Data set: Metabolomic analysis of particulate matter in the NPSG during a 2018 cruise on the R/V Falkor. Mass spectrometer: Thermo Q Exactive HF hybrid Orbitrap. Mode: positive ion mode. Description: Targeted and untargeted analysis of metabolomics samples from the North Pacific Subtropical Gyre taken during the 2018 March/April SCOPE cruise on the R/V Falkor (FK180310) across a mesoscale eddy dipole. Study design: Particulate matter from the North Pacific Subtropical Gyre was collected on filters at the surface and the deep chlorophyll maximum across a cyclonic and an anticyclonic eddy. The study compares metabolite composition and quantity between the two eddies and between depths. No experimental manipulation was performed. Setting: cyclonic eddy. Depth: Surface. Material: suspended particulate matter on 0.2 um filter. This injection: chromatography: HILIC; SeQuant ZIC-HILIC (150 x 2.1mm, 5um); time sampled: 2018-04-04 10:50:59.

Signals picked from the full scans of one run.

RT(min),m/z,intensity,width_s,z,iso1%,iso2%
9.86,199.006,1.3e5,197,-,-,-
9.86,348.071,1.1e5,21,-,-,-
9.86,143.011,8.1e4,204,-,-,-
9.86,180.102,7.8e4,173,-,-,-
9.86,250.111,6.3e4,16,-,-,-
9.86,257.102,5.6e4,18,-,-,-
9.86,438.998,5.0e4,15,-,-,-
9.86,83.050,4.7e4,13,-,-,-
9.87,334.186,2.4e5,400,-,-,-
9.87,181.170,1.2e5,397,-,-,-
9.87,192.069,1.2e5,13,-,-,-
9.87,179.054,7.3e4,160,-,-,-
9.87,216.006,6.3e4,14,-,-,-
9.87,397.972,5.9e4,14,-,-,-
9.87,113.096,5.5e4,8,-,-,-
9.87,279.002,5.5e4,13,-,-,-
9.87,123.394,4.7e4,10,-,-,-
9.87,122.689,4.6e4,23,-,-,-
9.87,196.097,4.5e4,10,-,-,-
9.87,144.052,4.5e4,7,-,-,-
9.89,127.087,5.1e4,30,-,-,-
9.89,163.112,4.6e4,13,-,-,-
9.90,111.044,1.5e5,411,-,-,-
9.90,185.081,1.3e5,333,-,-,-
9.90,106.087,1.1e5,207,-,-,-
9.90,125.020,1.1e5,49,-,-,-
9.90,187.097,9.6e4,435,-,-,-
9.90,280.176,5.2e4,46,-,-,-
9.90,140.047,5.1e4,8,-,-,-
9.90,236.954,4.9e4,11,-,-,-
9.90,99.041,4.3e4,8,-,-,-
9.92,232.118,6.0e4,82,-,-,-
9.93,160.097,5.9e4,20,-,-,-
9.95,239.985,1.3e5,24,-,-,-
9.95,311.186,6.2e4,20,-,-,-
9.95,299.149,5.2e4,31,-,-,-
9.95,245.139,5.0e4,41,-,-,-
9.95,239.164,5.0e4,22,-,-,-
9.96,168.066,2.8e5,398,-,-,-
9.96,124.076,2.2e5,384,-,-,-
9.96,318.191,1.9e5,352,-,-,-
9.96,116.107,1.4e5,216,-,-,-
9.96,224.037,8.7e4,41,-,-,-
9.96,140.997,5.6e4,27,-,-,-
9.96,266.160,5.5e4,44,-,-,-
9.96,148.074,5.5e4,12,-,-,-
9.96,374.218,5.1e4,10,-,-,-
9.98,142.054,2.3e5,202,-,-,-
9.98,139.095,2.3e5,297,-,-,-
9.98,221.024,1.6e5,46,-,-,-
9.98,322.186,1.5e5,89,-,-,-
9.98,202.108,1.4e5,22,-,-,-
9.98,264.144,1.1e5,171,-,-,-
9.98,153.074,7.9e4,170,-,-,-
9.98,173.081,6.5e4,96,-,-,-
9.98,315.180,6.0e4,64,-,-,-
9.98,269.175,5.2e4,21,-,-,-
9.98,231.123,5.1e4,14,-,-,-
9.98,214.144,5.0e4,12,-,-,-
9.98,318.155,4.9e4,17,-,-,-
9.98,136.022,4.8e4,15,-,-,-
9.98,272.150,4.7e4,12,-,-,-
9.98,295.191,4.5e4,8,-,-,-
9.99,291.069,3.0e5,21,-,-,-
9.99,210.072,1.8e5,13,-,-,-
9.99,287.117,1.7e5,15,-,-,-
9.99,320.207,1.4e5,204,-,-,-
9.99,334.223,7.3e4,197,-,-,-
9.99,301.165,7.2e4,85,-,-,-
9.99,366.213,6.5e4,49,-,-,-
9.99,478.053,5.9e4,6,-,-,-
9.99,241.155,5.6e4,35,-,-,-
9.99,408.259,4.5e4,18,-,-,-
10.01,332.083,3.6e5,20,1,24,17
10.01,101.071,1.6e5,28,-,-,-
10.01,140.067,5.5e4,44,-,-,-
10.02,85.029,1.4e5,22,-,-,-
10.02,246.170,1.1e5,352,-,-,-
10.02,269.087,7.7e4,22,-,-,-
10.02,267.977,5.3e4,22,-,-,-
10.02,436.255,5.1e4,26,-,-,-
10.02,338.218,5.0e4,11,-,-,-
10.04,365.106,2.5e5,11,-,-,-
10.04,80.050,1.4e5,93,-,-,-
10.04,145.050,1.2e5,19,-,-,-
10.04,171.077,1.2e5,18,-,-,-
10.04,127.039,1.2e5,17,-,-,-
10.04,186.113,9.3e4,290,-,-,-
10.04,172.097,7.4e4,62,-,-,-
10.04,258.134,7.1e4,208,-,-,-
10.04,156.102,7.0e4,209,-,-,-
10.04,292.139,6.3e4,197,-,-,-
10.04,89.042,6.2e4,10,-,-,-
10.04,102.055,5.5e4,10,-,-,-
10.04,223.097,5.4e4,24,-,-,-
10.04,331.049,5.3e4,14,-,-,-
10.04,188.092,5.0e4,11,-,-,-
10.04,113.071,4.4e4,10,-,-,-
10.04,226.108,4.4e4,32,-,-,-
10.05,377.133,1.8e5,14,-,-,-
10.05,155.070,1.6e5,491,-,-,-
10.05,154.123,4.7e4,21,-,-,-
10.05,84.056,4.5e4,21,-,-,-
10.07,171.113,3.9e5,217,-,-,-
10.07,97.029,1.2e5,12,-,-,-
10.07,352.233,8.3e4,34,-,-,-
10.07,102.046,7.2e4,9,-,-,-
10.07,325.113,7.1e4,6,-,-,-
10.07,310.186,5.5e4,32,-,-,-
10.07,318.112,4.9e4,8,-,-,-
10.08,377.146,2.6e5,13,-,-,-
10.08,282.119,2.4e5,15,-,-,-
10.08,204.123,2.2e5,40,-,-,-
10.08,365.093,1.6e5,14,-,-,-
10.08,380.228,1.3e5,198,-,-,-
10.08,371.187,9.6e4,14,-,-,-
10.08,94.066,7.8e4,139,-,-,-
10.08,337.153,6.6e4,12,-,-,-
10.08,152.036,6.5e4,43,-,-,-
10.08,261.134,5.0e4,16,-,-,-
10.08,151.070,4.8e4,9,-,-,-
10.10,163.112,5.3e4,83,-,-,-
10.10,126.035,5.2e4,177,-,-,-
10.11,213.112,1.2e5,350,-,-,-
10.11,361.154,8.6e4,12,-,-,-
10.11,207.073,8.6e4,88,-,-,-
10.11,406.244,6.4e4,193,-,-,-
10.11,96.045,5.8e4,5,-,-,-
10.11,360.202,5.8e4,20,-,-,-
10.11,196.097,5.1e4,44,-,-,-
10.11,172.133,4.5e4,9,-,-,-
10.11,225.124,4.4e4,27,-,-,-
10.11,99.041,4.4e4,8,-,-,-
10.13,184.170,9.0e4,268,-,-,-
10.13,108.081,5.2e4,103,-,-,-
10.14,242.139,5.3e4,41,-,-,-
10.14,350.181,5.2e4,32,-,-,-
10.14,165.114,5.0e4,26,-,-,-
10.14,410.239,4.7e4,13,-,-,-
10.14,335.189,4.7e4,14,-,-,-
10.16,290.160,1.9e5,336,-,-,-
10.16,364.233,1.2e5,203,-,-,-
10.16,392.228,1.2e5,217,-,-,-
10.16,350.218,1.2e5,200,-,-,-
10.16,184.181,5.8e4,6,-,-,-
10.16,210.113,5.7e4,203,-,-,-
10.16,178.123,5.1e4,70,-,-,-
10.16,360.238,5.1e4,21,-,-,-
10.16,175.112,4.7e4,10,-,-,-
10.16,85.065,4.7e4,37,-,-,-
10.16,167.143,4.7e4,10,-,-,-
10.16,187.144,4.5e4,7,-,-,-
10.16,390.212,4.4e4,7,-,-,-
10.17,90.056,3.8e5,16,-,-,-
10.17,362.218,1.4e5,211,-,-,-
10.17,216.123,1.1e5,23,-,-,-
10.17,276.181,1.0e5,205,-,-,-
10.17,133.061,8.9e4,23,-,-,-
10.17,316.212,6.8e4,202,-,-,-
10.17,203.092,5.6e4,31,-,-,-
10.17,112.051,4.7e4,30,-,-,-
10.19,311.186,5.2e4,5,-,-,-
10.19,232.984,4.5e4,14,-,-,-
10.20,185.117,1.1e5,321,-,-,-
10.20,148.106,8.2e4,91,-,-,-
10.20,302.196,7.5e4,206,-,-,-
10.20,368.228,5.7e4,22,-,-,-
10.20,102.128,5.5e4,192,-,-,-
10.20,285.030,4.8e4,10,-,-,-
10.20,165.128,4.5e4,9,-,-,-
10.22,308.171,1.2e5,206,-,-,-
10.22,151.112,1.1e5,472,-,-,-
10.22,420.259,6.7e4,97,-,-,-
10.22,273.133,6.4e4,211,-,-,-
10.22,246.134,5.7e4,46,-,-,-
10.22,231.123,4.9e4,21,-,-,-
10.22,214.144,4.3e4,20,-,-,-
10.23,86.061,3.0e5,15,-,-,-
10.23,306.191,1.5e5,204,-,-,-
10.23,188.128,1.4e5,524,-,-,-
10.23,378.213,1.2e5,219,-,-,-
10.23,95.049,9.1e4,5,-,-,-
10.23,81.071,9.0e4,349,-,-,-
10.23,131.070,8.8e4,219,-,-,-
10.23,320.171,7.5e4,207,-,-,-
10.23,306.155,6.9e4,201,-,-,-
10.23,183.036,6.6e4,62,-,-,-
10.23,408.223,6.3e4,203,-,-,-
10.23,90.092,4.9e4,42,-,-,-
10.23,408.259,4.7e4,19,-,-,-
10.23,184.105,4.6e4,19,-,-,-
10.23,313.164,4.5e4,38,-,-,-
10.23,127.112,4.4e4,24,-,-,-
10.25,87.045,2.1e5,14,-,-,-
10.25,160.097,5.9e4,49,-,-,-
10.25,332.170,5.3e4,12,-,-,-
10.25,233.981,4.3e4,5,-,-,-
10.26,119.069,5.2e4,74,-,-,-
10.28,236.953,5.0e4,20,-,-,-
10.28,136.022,4.7e4,39,-,-,-
10.28,313.144,4.3e4,15,-,-,-
10.29,174.113,7.4e4,203,-,-,-
10.29,105.074,7.3e4,15,-,-,-
10.29,69.034,5.9e4,8,-,-,-
10.29,80.980,5.2e4,117,-,-,-
10.29,308.991,5.0e4,21,-,-,-
10.31,115.557,5.9e4,30,-,-,-
10.31,128.954,4.7e4,14,-,-,-
10.31,216.006,4.4e4,14,-,-,-
10.31,418.244,4.3e4,13,-,-,-
10.32,83.018,6.4e4,202,-,-,-
10.32,294.155,4.5e4,16,-,-,-
10.34,83.038,5.2e4,69,-,-,-
10.37,83.536,7.4e4,92,-,-,-
10.37,128.071,5.7e4,75,-,-,-
10.37,90.526,4.7e4,13,-,-,-
10.39,95.050,8.1e4,54,-,-,-
10.39,287.149,4.9e4,18,-,-,-
10.39,297.170,4.9e4,19,-,-,-
10.40,118.062,3.2e5,11,-,-,-
10.40,106.050,2.3e5,15,-,-,-
10.40,88.040,5.6e4,42,-,-,-
10.40,203.114,5.4e4,7,-,-,-
10.40,87.056,4.8e4,21,-,-,-
10.42,299.149,4.7e4,19,-,-,-
10.43,221.089,1.7e5,15,-,-,-
10.43,240.050,8.6e4,15,-,-,-
10.43,60.058,7.2e4,87,-,-,-
10.43,295.009,4.6e4,10,-,-,-
10.45,96.081,1.0e5,274,-,-,-
10.45,239.053,7.1e4,19,-,-,-
10.45,184.181,5.6e4,163,-,-,-
10.45,254.030,5.1e4,11,-,-,-
10.46,272.970,2.8e5,4,-,-,-
10.46,132.102,2.7e5,492,-,-,-
10.46,97.077,2.7e5,4,-,-,-
10.46,138.055,2.1e5,5,-,-,-
10.46,139.123,2.0e5,303,-,-,-
10.46,109.076,1.3e5,5,-,-,-
10.46,113.071,1.2e5,6,-,-,-
10.46,140.082,1.0e5,8,-,-,-
10.46,127.087,9.3e4,6,-,-,-
10.46,169.134,7.2e4,203,-,-,-
10.46,156.077,7.2e4,10,-,-,-
10.46,166.098,6.9e4,41,-,-,-
10.46,177.994,6.8e4,7,-,-,-
10.46,99.980,6.8e4,9,-,-,-
10.46,104.082,6.1e4,26,-,-,-
10.46,85.077,5.4e4,17,-,-,-
10.46,165.114,5.0e4,16,-,-,-
10.46,185.154,4.9e4,49,-,-,-
10.46,113.097,4.9e4,48,-,-,-
10.46,83.050,4.7e4,16,-,-,-
10.46,196.040,4.6e4,12,-,-,-
10.46,145.061,4.5e4,11,-,-,-
10.48,170.118,1.4e5,473,-,-,-
10.48,139.035,5.0e4,10,-,-,-
10.48,198.073,4.6e4,7,-,-,-
10.48,253.180,4.5e4,22,-,-,-
10.48,226.108,4.4e4,16,-,-,-
10.49,238.052,3.3e5,15,-,-,-
10.49,237.019,7.7e4,16,-,-,-
10.49,179.028,7.4e4,16,-,-,-
10.49,316.176,5.4e4,78,-,-,-
10.49,223.097,4.9e4,12,-,-,-
10.57,411.989,1.1e5,54,-,-,-
10.57,137.056,4.7e4,13,-,-,-
10.58,266.124,6.9e4,12,-,-,-
10.58,182.165,6.1e4,122,-,-,-
10.58,368.098,6.1e4,29,-,-,-
10.58,246.134,6.0e4,149,-,-,-
10.58,337.205,4.5e4,7,-,-,-
10.63,390.212,4.6e4,24,-,-,-
10.64,241.155,5.0e4,26,-,-,-
10.66,269.175,5.5e4,160,-,-,-
10.66,318.112,4.9e4,34,-,-,-
10.66,165.128,4.3e4,15,-,-,-
10.66,207.102,4.3e4,9,-,-,-
10.67,411.067,5.2e4,14,-,-,-
10.67,149.060,4.6e4,45,-,-,-
10.67,335.189,4.3e4,12,-,-,-
10.70,311.185,6.7e4,58,-,-,-
10.70,414.981,5.8e4,57,-,-,-
10.70,308.991,4.3e4,9,-,-,-
10.72,272.149,4.5e4,34,-,-,-
10.72,229.107,4.2e4,20,-,-,-
10.73,210.160,7.6e4,375,-,-,-
10.73,199.133,4.8e4,54,-,-,-
10.73,83.050,4.6e4,12,-,-,-
10.75,309.041,3.9e5,83,-,-,-
10.75,176.103,2.2e5,13,-,-,-
10.75,159.077,1.7e5,15,-,-,-
10.75,175.072,7.2e4,16,-,-,-
10.75,113.071,5.8e4,31,-,-,-
10.75,154.123,5.5e4,18,-,-,-
10.75,140.067,5.2e4,28,-,-,-
10.75,198.149,5.0e4,44,-,-,-
10.75,140.997,5.0e4,23,-,-,-
10.76,416.052,6.2e4,30,-,-,-
10.76,231.123,4.9e4,9,-,-,-
10.76,360.202,4.8e4,20,-,-,-
10.76,259.118,4.5e4,42,-,-,-
10.76,222.149,4.2e4,15,-,-,-
10.78,248.149,1.8e5,400,-,-,-
10.78,88.113,9.3e4,129,-,-,-
10.78,413.987,5.9e4,38,-,-,-
10.78,106.038,4.5e4,18,-,-,-
10.78,236.953,4.3e4,20,-,-,-
10.79,348.071,4.0e5,30,-,-,-
10.79,368.097,7.1e4,19,-,-,-
10.79,122.689,5.0e4,45,-,-,-
10.79,338.218,4.5e4,30,-,-,-
10.79,366.212,4.4e4,17,-,-,-
10.79,223.097,4.4e4,20,-,-,-
10.79,123.394,4.3e4,9,-,-,-
10.81,202.108,6.0e4,73,-,-,-
10.81,214.144,4.2e4,16,-,-,-
10.82,98.995,6.6e4,198,-,-,-
10.82,100.087,4.4e4,34,-,-,-
10.82,112.051,4.4e4,12,-,-,-
10.84,182.045,1.2e5,85,-,-,-
10.84,228.123,6.5e4,183,-,-,-
10.85,259.031,1.4e5,16,-,-,-
10.85,98.097,6.6e4,182,-,-,-
10.85,397.972,5.9e4,80,-,-,-
10.85,136.076,4.7e4,24,-,-,-
10.85,188.092,4.7e4,7,-,-,-
10.85,313.144,4.5e4,27,-,-,-
10.87,285.145,1.7e5,13,2,32,-
10.87,102.055,1.7e5,16,-,-,-
10.87,197.154,8.6e4,142,-,-,-
10.90,211.057,1.8e5,14,-,-,-
10.90,143.055,8.1e4,202,-,-,-
10.90,229.067,4.6e4,5,-,-,-
10.91,252.083,1.4e5,16,-,-,-
10.91,360.150,1.1e5,14,-,-,-
10.91,255.159,9.9e4,322,-,-,-
10.91,292.063,5.5e4,14,-,-,-
10.91,336.096,4.6e4,9,-,-,-
10.91,241.004,4.5e4,12,-,-,-
10.91,332.171,4.4e4,21,-,-,-
10.93,168.102,6.6e4,211,-,-,-
10.93,83.050,4.3e4,6,-,-,-
10.94,152.107,6.5e4,216,-,-,-
10.94,233.039,4.5e4,13,-,-,-
10.96,371.187,8.5e4,13,-,-,-
10.99,90.526,4.7e4,9,-,-,-
10.99,349.074,4.6e4,24,-,-,-
11.00,418.160,1.8e5,13,-,-,-
11.00,377.146,8.8e4,10,-,-,-
11.00,374.217,4.8e4,37,-,-,-
11.00,154.123,4.5e4,16,-,-,-
11.02,236.953,5.3e4,15,-,-,-
11.02,360.238,4.7e4,43,-,-,-
11.02,161.014,4.5e4,8,-,-,-
11.05,140.067,4.5e4,27,-,-,-
11.05,337.205,4.3e4,6,-,-,-
11.07,162.076,5.9e4,11,-,-,-
11.07,85.077,4.8e4,16,-,-,-
11.07,167.143,4.7e4,33,-,-,-
11.08,175.083,4.6e4,5,-,-,-
11.16,134.045,4.1e5,24,-,-,-
11.16,165.064,1.5e5,93,-,-,-
11.16,88.040,8.4e4,28,-,-,-
11.16,238.067,5.3e4,12,-,-,-
11.16,132.966,4.4e4,19,-,-,-
11.16,91.543,4.3e4,6,-,-,-
11.17,261.134,4.4e4,40,-,-,-
11.19,106.038,4.3e4,16,-,-,-
11.22,197.041,9.3e4,15,-,-,-
11.22,151.123,8.1e4,213,-,-,-
11.22,136.076,4.9e4,24,-,-,-
11.22,448.167,4.4e4,13,-,-,-
11.23,434.187,6.4e4,10,-,-,-
11.25,126.041,2.7e5,201,-,-,-
11.25,436.254,5.9e4,137,-,-,-
11.26,498.951,5.2e4,15,-,-,-
11.26,327.180,4.7e4,34,-,-,-
11.26,198.149,4.4e4,15,-,-,-
11.29,178.123,4.5e4,14,-,-,-
11.29,122.689,4.4e4,13,-,-,-
11.31,198.040,3.3e5,62,-,-,-
11.31,123.394,4.6e4,7,-,-,-
11.31,325.202,4.5e4,10,-,-,-
11.34,185.154,4.3e4,5,-,-,-
11.35,93.041,4.3e4,24,-,-,-
11.37,184.073,3.5e5,29,-,-,-
11.37,418.244,4.6e4,15,-,-,-
11.37,144.052,4.4e4,61,-,-,-
11.38,232.984,5.7e4,140,-,-,-
11.38,167.013,5.5e4,49,-,-,-
11.41,287.149,4.7e4,24,-,-,-
11.41,501.914,4.6e4,24,-,-,-
11.41,207.138,4.5e4,33,-,-,-
11.44,72.081,2.7e5,191,-,-,-
11.46,100.113,8.9e4,461,-,-,-
11.46,284.988,7.2e4,162,-,-,-
11.46,245.139,5.9e4,165,-,-,-
11.46,229.107,5.2e4,108,-,-,-
11.46,226.108,4.9e4,7,-,-,-
